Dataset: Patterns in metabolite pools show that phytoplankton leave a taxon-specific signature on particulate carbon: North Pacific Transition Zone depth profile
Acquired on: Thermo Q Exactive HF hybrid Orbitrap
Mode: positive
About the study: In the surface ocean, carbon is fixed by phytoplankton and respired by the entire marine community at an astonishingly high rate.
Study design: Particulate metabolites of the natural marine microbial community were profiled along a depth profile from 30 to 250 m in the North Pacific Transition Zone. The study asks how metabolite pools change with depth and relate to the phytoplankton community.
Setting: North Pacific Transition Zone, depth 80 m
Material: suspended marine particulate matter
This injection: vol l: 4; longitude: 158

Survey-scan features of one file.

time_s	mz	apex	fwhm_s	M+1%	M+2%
809	201.039	5.1e5	200	-	-
811	314.001	4.4e5	200	-	-
812	227.018	3.2e5	200	-	-
813	165.064	2.9e5	88	-	-
815	153.033	2.6e5	203	-	-
816	90.092	5.6e5	23	-	-
816	179.054	4.8e5	202	-	-
821	61.040	9.8e5	22	-	-
822	63.064	2.9e5	86	-	-
823	314.997	4.4e5	200	-	-
823	167.068	4.3e5	203	-	-
823	241.019	3.5e5	200	-	-
825	125.071	3.4e5	261	-	-
825	62.061	9.5e6	89	-	-
832	165.068	4.2e6	203	-	-
832	200.042	4.4e5	200	-	-
833	181.031	5.2e6	201	-	-
833	183.029	1.4e6	200	-	-
833	225.021	1.1e6	200	-	-
834	239.021	8.3e5	200	-	-
834	197.008	7.4e5	199	-	-
835	141.051	6.0e6	203	-	-
835	313.000	1.5e6	200	-	-
835	143.048	8.7e5	203	-	-
837	61.040	9.5e5	16	-	-
839	142.052	7.4e5	203	-	-
839	114.092	4.8e5	190	-	-
840	90.092	5.2e5	8	-	-
842	164.067	4.1e7	203	-	-
845	125.045	2.6e5	202	-	-
850	90.092	5.2e5	17	-	-
852	84.081	5.1e5	66	-	-
852	126.066	3.3e5	14	-	-
856	166.064	6.1e6	203	-	-
856	139.018	2.7e6	202	-	-
856	180.044	7.4e5	203	-	-
860	166.046	1.8e6	188	-	-
860	97.992	7.8e5	126	-	-
863	82.014	9.3e5	78	-	-
863	100.025	3.8e5	143	13	-
